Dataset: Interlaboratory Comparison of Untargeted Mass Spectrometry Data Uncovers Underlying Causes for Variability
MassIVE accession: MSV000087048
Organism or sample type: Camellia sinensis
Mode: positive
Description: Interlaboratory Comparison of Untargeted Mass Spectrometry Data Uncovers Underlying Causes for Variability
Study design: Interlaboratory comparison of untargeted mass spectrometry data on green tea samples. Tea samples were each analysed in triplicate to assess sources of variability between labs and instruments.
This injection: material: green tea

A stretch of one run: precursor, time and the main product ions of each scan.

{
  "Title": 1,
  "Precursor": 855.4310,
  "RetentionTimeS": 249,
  "mz": [485.3264,503.3367,486.3286,504.3401,467.3155,487.3345,661.3571,468.3177,469.3257,643.3481,679.3615,159.0356],
  "height": [1.00,0.45,0.30,0.15,0.11,0.07,0.06,0.05,0.03,0.03,0.02,0.02]
}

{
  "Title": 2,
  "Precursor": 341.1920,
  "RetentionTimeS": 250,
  "mz": [137.0604,341.1927,163.0757,177.0882,217.1222,282.2056,323.1295,203.1112,283.2088,283.1458,138.0635,267.0735,151.0762,151.0195],
  "height": [1.00,0.97,0.89,0.62,0.56,0.34,0.26,0.20,0.19,0.17,0.17,0.16,0.15,0.13]
}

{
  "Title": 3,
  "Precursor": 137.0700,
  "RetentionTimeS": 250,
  "mz": [122.0370,98.9616,93.0721,94.0427,98.9829,98.9526,108.0880,91.0551,115.0525,119.0508,95.0844,83.0587,81.0729,116.0621],
  "height": [1.00,0.93,0.62,0.36,0.33,0.28,0.19,0.16,0.15,0.14,0.13,0.12,0.12,0.11]
}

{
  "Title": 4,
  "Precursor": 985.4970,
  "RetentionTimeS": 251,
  "mz": [453.3364,615.3890,616.3925,454.3398,809.4311,647.3790,810.4341,471.3471,648.3821,617.3957,633.3994,455.3421,472.3496,811.4362],
  "height": [1.00,0.83,0.32,0.32,0.25,0.19,0.12,0.10,0.07,0.07,0.06,0.05,0.03,0.03]
}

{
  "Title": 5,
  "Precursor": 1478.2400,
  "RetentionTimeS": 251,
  "mz": [985.4619,615.3876,453.3356,986.4664,616.3907,809.4294,987.4677,454.3391,647.3785,633.3973,810.4340,471.3465,648.3799,617.3934],
  "height": [1.00,0.71,0.59,0.57,0.31,0.27,0.21,0.19,0.18,0.14,0.14,0.13,0.08,0.07]
}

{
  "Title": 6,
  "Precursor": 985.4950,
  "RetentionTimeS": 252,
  "mz": [453.3360,615.3888,616.3920,454.3396,809.4304,647.3784,471.3465,810.4337,617.3947,648.3817,633.3991,455.3427,472.3502,453.3996],
  "height": [1.00,0.88,0.35,0.32,0.23,0.17,0.12,0.11,0.08,0.07,0.07,0.05,0.03,0.03]
}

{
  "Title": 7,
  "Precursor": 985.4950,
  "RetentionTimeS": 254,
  "mz": [615.3884,453.3358,616.3911,454.3394,597.3777,809.4286,647.3768,471.3461,810.4349,791.4180,598.3812,617.3944,633.3990,648.3800],
  "height": [1.00,0.94,0.41,0.30,0.28,0.23,0.17,0.11,0.11,0.11,0.11,0.08,0.08,0.06]
}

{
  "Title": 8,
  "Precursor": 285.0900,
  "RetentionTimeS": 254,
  "mz": [165.0191,271.1766,269.1238,270.0520,177.0913,225.0709,259.2068,257.0785,147.0480,127.0507,211.0281,137.0623,121.1038,270.1169],
  "height": [1.00,0.22,0.19,0.13,0.13,0.13,0.12,0.12,0.11,0.11,0.11,0.11,0.11,0.11]
}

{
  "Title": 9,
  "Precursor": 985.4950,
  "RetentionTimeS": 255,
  "mz": [615.3879,453.3359,597.3785,616.3922,454.3381,809.4297,598.3793,791.4174,647.3785,792.4210,617.3952,810.4335,471.3458,633.3981],
  "height": [1.00,0.70,0.50,0.38,0.23,0.21,0.20,0.18,0.13,0.10,0.10,0.09,0.09,0.05]
}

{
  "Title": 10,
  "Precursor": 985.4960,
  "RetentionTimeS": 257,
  "mz": [615.3873,453.3362,597.3759,616.3906,454.3388,809.4260,598.3828,791.4169,647.3779,471.3450,810.4323,617.3962,792.4242,633.3982],
  "height": [1.00,0.91,0.40,0.37,0.31,0.20,0.20,0.16,0.15,0.11,0.09,0.08,0.07,0.07]
}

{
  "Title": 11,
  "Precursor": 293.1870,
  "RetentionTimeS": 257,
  "mz": [261.1467,278.2106,262.1475,188.1163,276.1608,189.1285,275.1937,279.2131,119.0855,131.0466,125.0968,137.0588,258.1514,260.1385],
  "height": [1.00,0.25,0.17,0.16,0.12,0.10,0.05,0.05,0.04,0.04,0.03,0.03,0.03,0.03]
}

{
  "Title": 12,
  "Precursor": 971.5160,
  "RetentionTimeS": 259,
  "mz": [453.3353,615.3875,809.4308,810.4321,616.3920,647.3776,454.3392,471.3477,633.3985,648.3784,811.4312,634.3994,455.3454,472.3505],
  "height": [1.00,0.82,0.80,0.39,0.36,0.32,0.30,0.19,0.16,0.14,0.08,0.06,0.06,0.06]
}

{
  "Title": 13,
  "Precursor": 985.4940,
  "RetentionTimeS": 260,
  "mz": [453.3358,615.3887,454.3392,616.3898,647.3795,597.3790,471.3476,809.4286,648.3776,598.3817,633.3945,617.3926,455.3448,810.4345],
  "height": [1.00,0.62,0.38,0.25,0.22,0.16,0.14,0.13,0.09,0.07,0.05,0.05,0.05,0.05]
}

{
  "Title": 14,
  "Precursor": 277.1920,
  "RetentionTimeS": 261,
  "mz": [163.0765,201.0553,131.0499,137.0607,201.0428,177.0946,195.9304,241.1756,97.0270,143.0694,259.1822,144.0479,103.0568,147.0445],
  "height": [1.00,0.45,0.44,0.33,0.31,0.30,0.29,0.29,0.25,0.21,0.21,0.20,0.20,0.17]
}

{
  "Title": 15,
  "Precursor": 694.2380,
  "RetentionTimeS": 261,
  "mz": [240.0652,257.0807,144.0448,241.0682,97.0292,258.0795,276.0848,137.0241,147.0443,212.0708,214.0867,259.0829,261.0771,174.0547],
  "height": [1.00,0.48,0.17,0.17,0.15,0.13,0.09,0.07,0.06,0.05,0.04,0.04,0.03,0.03]
}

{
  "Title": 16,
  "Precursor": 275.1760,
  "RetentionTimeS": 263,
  "mz": [137.0604,249.0204,257.1521,176.9645,153.0538,163.0405,179.0725,207.0080,232.1715,131.0494,177.0540,177.0945,207.1028,109.1028],
  "height": [1.00,0.31,0.21,0.16,0.15,0.14,0.14,0.13,0.13,0.10,0.10,0.10,0.09,0.08]
}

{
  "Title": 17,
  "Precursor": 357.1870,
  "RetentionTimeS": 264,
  "mz": [177.0919,137.0605,163.0759,145.0656,178.0949,131.0498,138.0635,117.0709,215.1068,339.1582,189.0914,162.0681,164.0795,146.0683],
  "height": [1.00,0.68,0.24,0.21,0.13,0.08,0.06,0.05,0.04,0.04,0.03,0.03,0.03,0.02]
}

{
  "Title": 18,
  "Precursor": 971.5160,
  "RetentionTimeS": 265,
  "mz": [439.3567,601.4091,440.3603,633.3983,602.4130,795.4526,634.4017,457.3660,796.4564,441.3635,619.4155,603.4152,809.4312,458.3714],
  "height": [1.00,0.59,0.32,0.26,0.22,0.14,0.10,0.08,0.06,0.05,0.05,0.05,0.04,0.03]
}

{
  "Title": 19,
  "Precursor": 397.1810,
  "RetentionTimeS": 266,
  "mz": [328.2230,189.1578,238.0823,335.2381,369.1303,338.2305,191.0713,217.0885,177.0569,350.2247,256.1149,380.2321,107.0495,383.1214],
  "height": [1.00,0.91,0.88,0.88,0.88,0.75,0.64,0.61,0.60,0.60,0.60,0.58,0.57,0.57]
}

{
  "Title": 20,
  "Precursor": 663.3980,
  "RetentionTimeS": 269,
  "mz": [469.3325,470.3365,471.3319,273.1464,487.3413,451.3269],
  "height": [1.00,0.33,0.05,0.03,0.03,0.02]
}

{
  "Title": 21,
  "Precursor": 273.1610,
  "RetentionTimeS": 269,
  "mz": [153.0192,201.1084,147.0432,137.0610,133.1030,257.1862,173.1324,147.1163,149.0958,131.0885,119.0857,159.1192,157.0983,177.0860],
  "height": [1.00,0.98,0.66,0.55,0.53,0.50,0.37,0.33,0.29,0.28,0.28,0.27,0.24,0.24]
}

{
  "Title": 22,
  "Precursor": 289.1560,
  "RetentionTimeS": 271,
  "mz": [275.2014,259.1290,261.1440,135.0815,72.0815,149.0954,247.2031,133.1030,257.1906,139.0388,107.0884,159.1173,93.0714,179.0736],
  "height": [1.00,0.44,0.25,0.21,0.20,0.17,0.16,0.15,0.14,0.12,0.12,0.12,0.11,0.11]
}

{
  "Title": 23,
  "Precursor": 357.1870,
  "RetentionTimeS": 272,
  "mz": [179.0704,137.0601,153.0546,217.1225,193.0859,163.0759,177.0927,180.0741,218.1263,233.1181,147.0450,154.0576,203.1049,138.0643],
  "height": [1.00,0.39,0.36,0.36,0.29,0.25,0.17,0.09,0.07,0.06,0.05,0.05,0.05,0.04]
}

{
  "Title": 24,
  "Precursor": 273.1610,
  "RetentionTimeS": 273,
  "mz": [133.1022,217.1194,257.1911,147.1165,119.0871,159.1186,91.0565,145.1038,239.1700,99.0813,247.2041,107.0863,109.0999,137.0613],
  "height": [1.00,0.65,0.61,0.58,0.49,0.37,0.32,0.30,0.27,0.25,0.23,0.22,0.22,0.21]
}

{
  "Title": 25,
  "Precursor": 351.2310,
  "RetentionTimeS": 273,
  "mz": [209.1161,137.0609,297.1151,179.0684,333.2124,337.1115,282.1115,215.1014,282.1311,163.1122,123.1272,135.1193,121.0641,315.1941],
  "height": [1.00,0.62,0.58,0.57,0.34,0.33,0.33,0.31,0.29,0.26,0.23,0.22,0.20,0.20]
}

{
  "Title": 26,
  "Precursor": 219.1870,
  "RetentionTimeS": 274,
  "mz": [203.1440,204.1480,161.1346,201.1651,178.1224,136.9301,119.0842,119.0502,133.1011,159.1172,135.1181,121.1030,107.0867,163.0406],
  "height": [1.00,0.15,0.11,0.10,0.09,0.07,0.06,0.06,0.05,0.05,0.05,0.05,0.04,0.04]
}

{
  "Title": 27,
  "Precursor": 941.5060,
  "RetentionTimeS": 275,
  "mz": [809.4317,453.3368,615.3907,810.4351,647.3796,616.3924,454.3403,811.4384,648.3828,471.3473,633.4008,617.3965,455.3436,649.3841],
  "height": [1.00,0.73,0.63,0.47,0.33,0.26,0.23,0.13,0.13,0.09,0.07,0.06,0.04,0.03]
}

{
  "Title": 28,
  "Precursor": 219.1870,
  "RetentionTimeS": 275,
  "mz": [203.1440,119.0503,204.1452,136.9290,178.1221,161.1331,119.0859,179.1634,201.1656,163.1109,147.0432,175.1468,145.1051,121.0966],
  "height": [1.00,0.23,0.21,0.18,0.16,0.15,0.14,0.13,0.13,0.10,0.09,0.09,0.08,0.07]
}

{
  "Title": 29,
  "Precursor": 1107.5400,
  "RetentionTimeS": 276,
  "mz": [597.3791,579.3669,737.3865,598.3825,738.3914,755.3965,931.4339,453.3355,773.4080,791.4200,580.3685,950.4464,932.4273,792.4182],
  "height": [1.00,0.55,0.50,0.43,0.27,0.27,0.24,0.23,0.21,0.21,0.19,0.16,0.14,0.14]
}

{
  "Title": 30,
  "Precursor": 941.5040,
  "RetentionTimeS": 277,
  "mz": [809.4308,453.3362,615.3892,810.4332,647.3781,616.3933,454.3400,811.4362,648.3808,471.3480,617.3972,472.3474,633.4048,455.3360],
  "height": [1.00,0.83,0.62,0.44,0.36,0.26,0.26,0.13,0.13,0.13,0.06,0.06,0.06,0.04]
}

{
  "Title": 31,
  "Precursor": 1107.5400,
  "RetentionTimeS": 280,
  "mz": [737.4108,597.3777,579.3692,598.3846,738.4309,580.3736,453.3364,738.3853,701.4041,773.4075,755.4010,791.4221,931.4372,949.4427],
  "height": [1.00,0.94,0.59,0.40,0.32,0.30,0.30,0.28,0.27,0.27,0.24,0.24,0.23,0.14]
}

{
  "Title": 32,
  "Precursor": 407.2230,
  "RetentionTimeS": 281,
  "mz": [209.1158,225.1100,351.1792,375.1770,367.1751,294.1703,207.1004,376.1835,167.1070,137.0573],
  "height": [1.00,1.00,0.77,0.46,0.27,0.22,0.22,0.22,0.19,0.19]
}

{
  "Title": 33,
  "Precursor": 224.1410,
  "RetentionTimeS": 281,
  "mz": [165.0552,93.0704,208.1700,180.1740,121.0658,163.0720,163.1499,101.9500,166.0571,81.0713,95.0864,107.0854,97.9684,83.0858],
  "height": [1.00,0.48,0.43,0.40,0.30,0.20,0.18,0.17,0.16,0.13,0.12,0.12,0.11,0.11]
}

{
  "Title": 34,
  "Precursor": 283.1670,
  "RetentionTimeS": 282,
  "mz": [177.0890,207.0993,178.0915,253.1401,163.0737,208.1024],
  "height": [1.00,0.23,0.12,0.03,0.03,0.02]
}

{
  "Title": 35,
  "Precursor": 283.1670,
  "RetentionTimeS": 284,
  "mz": [177.0889,207.0992,178.0913,253.1420,208.1004,163.0725],
  "height": [1.00,0.22,0.11,0.03,0.03,0.02]
}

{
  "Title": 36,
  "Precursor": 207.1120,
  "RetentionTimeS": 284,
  "mz": [177.0892,84.9602,178.0910,96.0559,148.0625,96.9621,123.0675,149.0578,125.9885,128.9487,147.1175,123.0803,69.0452,105.0699],
  "height": [1.00,0.11,0.10,0.07,0.04,0.04,0.04,0.04,0.03,0.03,0.03,0.02,0.02,0.02]
}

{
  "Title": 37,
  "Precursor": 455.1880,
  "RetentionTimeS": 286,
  "mz": [339.0507,357.0612,313.0717,395.1508,214.9877,399.0677,138.0623,139.0412,439.1715,275.0059,349.0080,152.9866,414.2676,81.0699],
  "height": [1.00,0.53,0.52,0.10,0.10,0.08,0.07,0.05,0.05,0.05,0.05,0.05,0.05,0.05]
}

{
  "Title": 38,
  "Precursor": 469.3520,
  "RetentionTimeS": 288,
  "mz": [451.3182,452.3200,439.3214,137.0592,439.1392,393.3125,405.3154,433.3109,263.1734,423.3315,453.3298,109.1017,135.1191,217.1569],
  "height": [1.00,0.50,0.41,0.26,0.24,0.20,0.17,0.16,0.15,0.15,0.14,0.14,0.14,0.13]
}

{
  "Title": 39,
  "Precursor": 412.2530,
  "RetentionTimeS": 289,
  "mz": [136.0624,137.0624,297.0772,177.0553,298.0792,373.1936,138.0659,251.0942],
  "height": [1.00,0.22,0.12,0.03,0.03,0.03,0.02,0.02]
}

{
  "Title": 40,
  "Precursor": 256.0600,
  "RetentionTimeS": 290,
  "mz": [194.0098,136.9309,195.0123,137.0232,196.0032,147.0448,165.9830,138.0272,177.0972,211.1644,196.0178,197.0932,122.0596,218.0828],
  "height": [1.00,0.11,0.10,0.09,0.08,0.05,0.03,0.03,0.02,0.02,0.02,0.02,0.02,0.02]
}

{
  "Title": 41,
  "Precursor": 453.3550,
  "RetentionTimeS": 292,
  "mz": [435.3252,436.3286,201.1634,189.1644,407.3303,299.2013,203.1807,337.1429,336.2831,315.1945,243.2105,303.1947,285.1852,297.1859],
  "height": [1.00,0.40,0.17,0.17,0.13,0.13,0.10,0.10,0.09,0.08,0.07,0.07,0.07,0.07]
}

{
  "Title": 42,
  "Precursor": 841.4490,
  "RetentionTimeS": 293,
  "mz": [470.3351,423.3255,488.3447,469.3307,435.3247,487.3418,471.3384,453.3338,424.3286,489.3484,452.3249,436.3292,454.3396,407.3332],
  "height": [1.00,0.72,0.68,0.54,0.39,0.34,0.31,0.28,0.25,0.23,0.15,0.12,0.10,0.10]
}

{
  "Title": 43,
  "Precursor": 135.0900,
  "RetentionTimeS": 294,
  "mz": [107.0862,91.0554,117.0700,115.0532,105.0695,122.0387,119.0506,93.0695,94.0423,107.0499,110.0727,119.0860,120.0559,79.0542],
  "height": [1.00,0.71,0.48,0.45,0.30,0.29,0.14,0.13,0.10,0.10,0.10,0.09,0.09,0.08]
}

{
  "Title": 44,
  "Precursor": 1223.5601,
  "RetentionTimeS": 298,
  "mz": [853.4515,854.4544,579.3683,597.3786,871.4620,453.3360,580.3710,855.4565,872.4662,598.3817,454.3396,471.3480,615.3887,407.3308],
  "height": [1.00,0.61,0.49,0.36,0.26,0.24,0.20,0.17,0.15,0.15,0.08,0.06,0.05,0.05]
}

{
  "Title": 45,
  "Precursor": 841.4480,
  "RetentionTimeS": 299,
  "mz": [470.3345,453.3353,488.3452,469.3311,471.3405,435.3258,487.3420,454.3391,489.3493,452.3250,436.3290,159.0294,407.3331,395.2940],
  "height": [1.00,0.60,0.52,0.45,0.37,0.34,0.25,0.21,0.17,0.12,0.12,0.11,0.10,0.10]
}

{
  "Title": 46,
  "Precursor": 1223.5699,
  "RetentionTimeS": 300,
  "mz": [853.4507,854.4523,579.3681,597.3795,453.3364,871.4594,580.3704,855.4533,872.4644,598.3802,454.3400,471.3420,615.3821,407.3324],
  "height": [1.00,0.60,0.53,0.32,0.29,0.28,0.17,0.15,0.14,0.12,0.10,0.06,0.05,0.05]
}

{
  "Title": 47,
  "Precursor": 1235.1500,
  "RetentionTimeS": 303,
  "mz": [453.3364,454.3398,647.3782,471.3468,648.3819,823.4099,472.3505,455.3426,453.3993,824.4125,649.3845],
  "height": [1.00,0.33,0.26,0.17,0.11,0.06,0.06,0.06,0.03,0.03,0.03]
}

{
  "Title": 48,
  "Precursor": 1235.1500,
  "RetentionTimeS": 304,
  "mz": [453.3369,454.3399,647.3795,471.3469,648.3823,823.4089,472.3513,455.3427,824.4133,649.3864],
  "height": [1.00,0.34,0.25,0.18,0.10,0.07,0.06,0.06,0.03,0.03]
}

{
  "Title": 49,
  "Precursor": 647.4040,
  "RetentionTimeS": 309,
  "mz": [453.3363,454.3393,455.3417,471.3452],
  "height": [1.00,0.34,0.06,0.03]
}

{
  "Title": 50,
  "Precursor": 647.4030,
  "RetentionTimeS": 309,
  "mz": [453.3363,454.3393,455.3423,471.3459],
  "height": [1.00,0.35,0.06,0.03]
}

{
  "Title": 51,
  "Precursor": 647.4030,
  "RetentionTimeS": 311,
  "mz": [453.3366,454.3394,455.3421,471.3452],
  "height": [1.00,0.33,0.06,0.03]
}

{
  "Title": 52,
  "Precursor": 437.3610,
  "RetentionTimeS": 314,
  "mz": [217.1955,203.1793,273.1858,189.1647,163.1486,201.1630,287.2010,151.1485,247.1713,95.0859,299.2014,191.1798,285.1824,109.1011],
  "height": [1.00,0.99,0.71,0.61,0.60,0.56,0.55,0.53,0.47,0.47,0.43,0.35,0.34,0.34]
}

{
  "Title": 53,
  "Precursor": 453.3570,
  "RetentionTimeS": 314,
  "mz": [191.1797,247.1704,201.1643,203.1787,437.3418,189.1647,192.1829,435.3290,217.1965,407.3331,219.1735,173.1327,109.1013,438.3411],
  "height": [1.00,0.50,0.32,0.28,0.23,0.16,0.14,0.13,0.13,0.13,0.11,0.11,0.10,0.09]
}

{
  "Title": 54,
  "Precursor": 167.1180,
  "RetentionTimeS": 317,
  "mz": [149.0938,96.9620,125.0597,128.9511,127.0547,93.0695,125.9618,84.9601,121.1047,154.0796,152.0610,124.9590,107.0840,125.1011],
  "height": [1.00,0.72,0.67,0.65,0.41,0.33,0.30,0.28,0.26,0.25,0.21,0.21,0.20,0.19]
}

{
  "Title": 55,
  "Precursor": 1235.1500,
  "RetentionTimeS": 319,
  "mz": [453.3365,454.3400,647.3781,471.3471,648.3810,455.3427,472.3513,823.4110,453.3983,649.3846,824.4127],
  "height": [1.00,0.35,0.22,0.16,0.09,0.06,0.05,0.04,0.02,0.02,0.02]
}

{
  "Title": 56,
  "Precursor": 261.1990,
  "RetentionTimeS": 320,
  "mz": [163.0760,177.0916,137.0605,191.1073,145.0652,131.0497,164.0796,178.0949,159.0811,229.1591,173.0964,151.0755,187.1117,192.1105],
  "height": [1.00,0.91,0.22,0.20,0.16,0.13,0.12,0.12,0.08,0.08,0.05,0.04,0.03,0.03]
}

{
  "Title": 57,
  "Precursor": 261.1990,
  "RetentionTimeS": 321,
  "mz": [163.0759,177.0916,137.0606,191.1069,145.0657,164.0791,131.0500,178.0946,229.1588,159.0810,173.0963,187.1111,189.0548,192.1108],
  "height": [1.00,0.91,0.23,0.19,0.16,0.12,0.12,0.12,0.09,0.09,0.04,0.03,0.03,0.03]
}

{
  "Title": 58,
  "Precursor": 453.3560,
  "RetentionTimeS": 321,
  "mz": [191.1801,247.1694,201.1639,203.1802,437.3416,435.3257,217.1963,189.1640,192.1837,233.1547,219.1752,407.3302,237.1497,248.1720],
  "height": [1.00,0.54,0.36,0.29,0.26,0.22,0.16,0.14,0.14,0.11,0.10,0.10,0.09,0.09]
}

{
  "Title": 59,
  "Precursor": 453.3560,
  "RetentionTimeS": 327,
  "mz": [155.0707,409.1489,237.0755,193.0504,435.3265,281.1010,235.1681,410.1511,407.3277,365.1237,189.1639,436.3268,156.0739,238.0789],
  "height": [1.00,0.82,0.56,0.38,0.22,0.20,0.19,0.18,0.14,0.14,0.09,0.09,0.09,0.08]
}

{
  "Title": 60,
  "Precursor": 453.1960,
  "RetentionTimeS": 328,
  "mz": [155.0707,409.1480,237.0765,193.0496,281.1009,410.1523,365.1236,156.0743,238.0808,235.1703,435.3289,111.0449,191.1784,347.1138],
  "height": [1.00,0.78,0.52,0.41,0.23,0.19,0.16,0.08,0.07,0.07,0.07,0.05,0.05,0.05]
}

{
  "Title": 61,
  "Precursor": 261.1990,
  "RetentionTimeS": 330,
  "mz": [163.0761,177.0918,137.0604,145.0654,131.0498,164.0793,191.1072,178.0949,229.1587,159.0804,173.0970,151.0757,138.0643,117.0706],
  "height": [1.00,0.65,0.26,0.14,0.13,0.12,0.10,0.08,0.06,0.05,0.05,0.03,0.02,0.02]
}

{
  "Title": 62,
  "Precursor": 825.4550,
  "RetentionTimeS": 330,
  "mz": [455.3524,437.3418,438.3451,456.3558,159.0292,409.3469,141.0187,177.0399,317.0510,397.3099,353.0717,613.3745,335.0610,189.1646],
  "height": [1.00,0.99,0.33,0.33,0.26,0.24,0.24,0.20,0.16,0.15,0.14,0.11,0.10,0.09]
}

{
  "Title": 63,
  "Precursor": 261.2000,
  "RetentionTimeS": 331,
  "mz": [163.0762,177.0918,137.0606,145.0654,131.0501,164.0796,191.1073,178.0954,229.1583,159.0814,173.0968,151.0759,138.0639,187.1125],
  "height": [1.00,0.65,0.26,0.13,0.12,0.12,0.10,0.08,0.06,0.05,0.04,0.02,0.02,0.02]
}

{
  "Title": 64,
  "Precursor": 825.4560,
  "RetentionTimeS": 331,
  "mz": [455.3518,437.3415,456.3552,438.3447,159.0294,141.0191,409.3463,177.0401,317.0515,353.0720,397.3106,335.0610,613.3723,454.3391],
  "height": [1.00,0.97,0.33,0.30,0.28,0.24,0.23,0.20,0.15,0.15,0.15,0.11,0.11,0.11]
}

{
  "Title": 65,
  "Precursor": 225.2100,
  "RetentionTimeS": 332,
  "mz": [100.1126,143.1185,83.0861,101.1158,144.1217,61.0395,165.0547],
  "height": [1.00,0.31,0.11,0.07,0.03,0.03,0.03]
}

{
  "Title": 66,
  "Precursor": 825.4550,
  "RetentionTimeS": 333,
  "mz": [455.3508,437.3407,454.3382,438.3433,456.3540,159.0294,409.3464,141.0188,453.3364,177.0399,317.0507,397.3103,353.0692,335.0603],
  "height": [1.00,0.88,0.42,0.29,0.28,0.25,0.25,0.23,0.21,0.21,0.20,0.14,0.12,0.11]
}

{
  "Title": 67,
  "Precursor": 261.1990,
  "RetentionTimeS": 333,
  "mz": [163.0758,177.0917,137.0609,164.0804,131.0520,191.1081,178.0944,145.0645,229.1568,159.0840,215.1786,219.1719,205.1238,173.0990],
  "height": [1.00,0.64,0.33,0.15,0.13,0.12,0.10,0.09,0.07,0.07,0.05,0.05,0.04,0.03]
}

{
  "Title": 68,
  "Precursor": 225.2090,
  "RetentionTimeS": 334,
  "mz": [100.1125,143.1190,165.0563,83.0858,101.1152,121.0653,93.0708,101.9505,61.0398,144.1217,166.0591],
  "height": [1.00,0.31,0.14,0.14,0.06,0.05,0.04,0.04,0.03,0.03,0.02]
}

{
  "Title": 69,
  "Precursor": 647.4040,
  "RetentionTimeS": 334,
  "mz": [453.3364,454.3398,455.3424,471.3460],
  "height": [1.00,0.34,0.05,0.03]
}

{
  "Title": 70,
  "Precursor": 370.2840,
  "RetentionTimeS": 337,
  "mz": [137.0612,284.2360,177.0541,355.1819,153.0562,333.2079,163.0784,217.1222,116.0644,285.2366,286.1779,341.1683,330.2202,284.2538],
  "height": [1.00,0.73,0.32,0.25,0.17,0.15,0.15,0.14,0.13,0.12,0.11,0.11,0.10,0.10]
}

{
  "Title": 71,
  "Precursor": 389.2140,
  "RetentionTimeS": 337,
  "mz": [137.0604,371.1864,167.0706,235.1342,372.1891,179.0673,361.2003,254.1753,149.0238,372.2184,359.1864,373.1773,138.0630,163.0752],
  "height": [1.00,0.50,0.47,0.16,0.14,0.12,0.11,0.11,0.10,0.08,0.08,0.07,0.07,0.06]
}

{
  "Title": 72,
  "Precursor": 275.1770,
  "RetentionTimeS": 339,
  "mz": [131.0498,163.0760,132.0542,164.0792,103.0547,137.0600,99.0812,177.0942,259.1663],
  "height": [1.00,0.75,0.11,0.08,0.06,0.06,0.05,0.02,0.02]
}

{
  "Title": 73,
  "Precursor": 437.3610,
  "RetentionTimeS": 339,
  "mz": [189.1636,201.1644,203.1795,191.1803,285.1848,287.2010,163.1504,235.1690,255.2109,259.1680,299.1986,215.1798,241.1968,95.0876],
  "height": [1.00,0.63,0.58,0.53,0.47,0.39,0.34,0.32,0.29,0.27,0.26,0.22,0.22,0.21]
}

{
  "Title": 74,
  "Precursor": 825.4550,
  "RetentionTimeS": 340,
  "mz": [437.3417,455.3524,438.3451,177.0400,456.3553,353.0716,141.0184,159.0289,409.3466,261.0604,335.0607,85.0286,454.3401,397.3109],
  "height": [1.00,0.90,0.36,0.33,0.31,0.29,0.24,0.23,0.23,0.21,0.17,0.15,0.12,0.12]
}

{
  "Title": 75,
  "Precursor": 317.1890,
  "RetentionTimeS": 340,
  "mz": [233.0445,231.0289,234.0468,218.0225,232.0353,273.0768,85.0652,245.0433,137.0606,215.0341,217.0846,219.1722,299.1967,232.0183],
  "height": [1.00,0.61,0.11,0.10,0.06,0.06,0.06,0.04,0.04,0.04,0.02,0.02,0.02,0.02]
}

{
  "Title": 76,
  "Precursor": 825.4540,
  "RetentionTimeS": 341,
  "mz": [437.3419,455.3519,438.3446,456.3558,177.0403,353.0708,454.3384,141.0186,159.0293,409.3467,261.0609,397.3098,335.0635,85.0284],
  "height": [1.00,0.85,0.40,0.33,0.33,0.31,0.27,0.22,0.21,0.20,0.17,0.16,0.15,0.14]
}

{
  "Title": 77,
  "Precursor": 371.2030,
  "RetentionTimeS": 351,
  "mz": [193.0868,137.0603,167.0711,163.0761,217.1218,207.1021,194.0907,177.0920,218.1246,201.0190,219.0295,203.1070,107.0504,164.0791],
  "height": [1.00,0.49,0.46,0.39,0.36,0.25,0.11,0.10,0.09,0.08,0.08,0.06,0.05,0.05]
}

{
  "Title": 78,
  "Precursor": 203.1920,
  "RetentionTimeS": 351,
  "mz": [147.1176,133.1009,119.0852,161.1316,95.0860,109.1013,105.0707,107.0855,137.0608,81.0690,175.0721,93.0718,135.1162,175.1467],
  "height": [1.00,0.46,0.44,0.37,0.36,0.30,0.27,0.26,0.23,0.20,0.17,0.16,0.14,0.14]
}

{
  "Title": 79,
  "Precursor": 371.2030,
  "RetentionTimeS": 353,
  "mz": [193.0868,137.0602,217.1217,167.0705,163.0765,207.1003,177.0924,179.0726,99.0827,138.0645,341.1735,194.0922,203.1047,343.1892],
  "height": [1.00,0.66,0.51,0.43,0.40,0.26,0.15,0.13,0.12,0.11,0.11,0.10,0.10,0.09]
}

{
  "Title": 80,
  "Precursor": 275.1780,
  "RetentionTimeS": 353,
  "mz": [177.0920,137.0606,257.1531,145.0656,243.1358,175.0754,188.1168,132.0552,163.0773,178.0963,235.1704,259.1683,159.0779,85.0665],
  "height": [1.00,0.44,0.38,0.36,0.33,0.30,0.29,0.28,0.14,0.14,0.13,0.11,0.11,0.10]
}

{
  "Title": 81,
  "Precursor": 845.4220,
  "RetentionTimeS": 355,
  "mz": [669.3615,532.6576,375.0583,483.1917,831.4028,458.2535,813.4210,670.3882,201.1766,830.4603,670.3333,597.7505,826.4569,483.2121],
  "height": [1.00,0.22,0.21,0.21,0.19,0.18,0.18,0.16,0.14,0.14,0.14,0.13,0.13,0.13]
}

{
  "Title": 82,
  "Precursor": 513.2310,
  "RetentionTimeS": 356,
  "mz": [393.1671,137.0582,193.0906,163.0724,177.0548,411.1161,453.1956,179.0656,147.0438,496.2702,217.1201,453.1783,480.3462,317.1699],
  "height": [1.00,0.72,0.69,0.67,0.63,0.52,0.48,0.45,0.45,0.43,0.40,0.40,0.40,0.33]
}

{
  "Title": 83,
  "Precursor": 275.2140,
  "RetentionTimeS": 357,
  "mz": [177.0920,191.1071,205.1221,151.0756,192.1111,178.0952,137.0607,145.0647,165.0905,160.0899,206.1277,219.1362,121.0651,152.0789],
  "height": [1.00,0.71,0.21,0.20,0.11,0.11,0.10,0.08,0.05,0.04,0.03,0.03,0.03,0.02]
}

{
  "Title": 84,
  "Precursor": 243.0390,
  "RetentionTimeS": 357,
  "mz": [72.0447,179.0643,153.9789,162.0801,195.0585,225.1831,164.0406,76.0212,149.0304,133.0527,136.0216,154.9816,180.0667,226.1866],
  "height": [1.00,0.89,0.62,0.48,0.42,0.36,0.33,0.16,0.16,0.15,0.12,0.11,0.10,0.09]
}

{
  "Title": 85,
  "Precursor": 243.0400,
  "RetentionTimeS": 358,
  "mz": [179.0640,72.0447,225.1824,153.9798,162.0794,195.0603,154.9845,164.0394,133.0537,226.1824,149.0268,76.0219,136.0258,124.0869],
  "height": [1.00,0.99,0.98,0.84,0.60,0.47,0.40,0.36,0.24,0.21,0.20,0.20,0.18,0.18]
}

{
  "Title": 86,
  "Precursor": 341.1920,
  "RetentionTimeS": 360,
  "mz": [163.0765,137.0597,240.2325,217.1228,177.0924,173.0971,164.0778,151.0769,301.1892,218.1253,256.1059,138.0635,185.0961,123.0799],
  "height": [1.00,0.93,0.70,0.56,0.47,0.40,0.16,0.12,0.10,0.08,0.08,0.07,0.07,0.06]
}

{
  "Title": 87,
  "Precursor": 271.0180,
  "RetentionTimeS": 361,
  "mz": [72.0448,225.9451,165.9782,73.0474,213.9810],
  "height": [1.00,0.14,0.08,0.04,0.02]
}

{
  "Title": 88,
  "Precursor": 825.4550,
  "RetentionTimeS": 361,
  "mz": [455.3523,437.3413,456.3553,438.3447,159.0298,141.0187,177.0396,317.0515,409.3477,397.3112,425.3415,353.0721,613.3737,335.0614],
  "height": [1.00,0.57,0.35,0.19,0.18,0.16,0.15,0.11,0.10,0.08,0.08,0.08,0.08,0.07]
}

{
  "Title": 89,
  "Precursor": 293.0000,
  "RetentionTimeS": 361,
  "mz": [157.1013,142.0783,119.0496,275.1996,151.1129,119.0880,93.0698,260.1306,277.2164,147.1169,95.0860,149.1348,129.0685,137.0592],
  "height": [1.00,0.33,0.27,0.25,0.16,0.16,0.15,0.14,0.14,0.12,0.12,0.11,0.11,0.11]
}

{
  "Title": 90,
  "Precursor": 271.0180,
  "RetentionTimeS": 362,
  "mz": [72.0448,225.9445,165.9792,73.0480,227.9416,243.1596],
  "height": [1.00,0.13,0.08,0.03,0.03,0.02]
}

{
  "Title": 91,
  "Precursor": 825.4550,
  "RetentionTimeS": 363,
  "mz": [455.3513,437.3412,456.3574,454.3400,141.0195,159.0289,438.3459,177.0396,409.3462,425.3400,453.3377,317.0502,353.0705,397.3090],
  "height": [1.00,0.59,0.32,0.20,0.18,0.16,0.15,0.14,0.13,0.11,0.09,0.09,0.08,0.07]
}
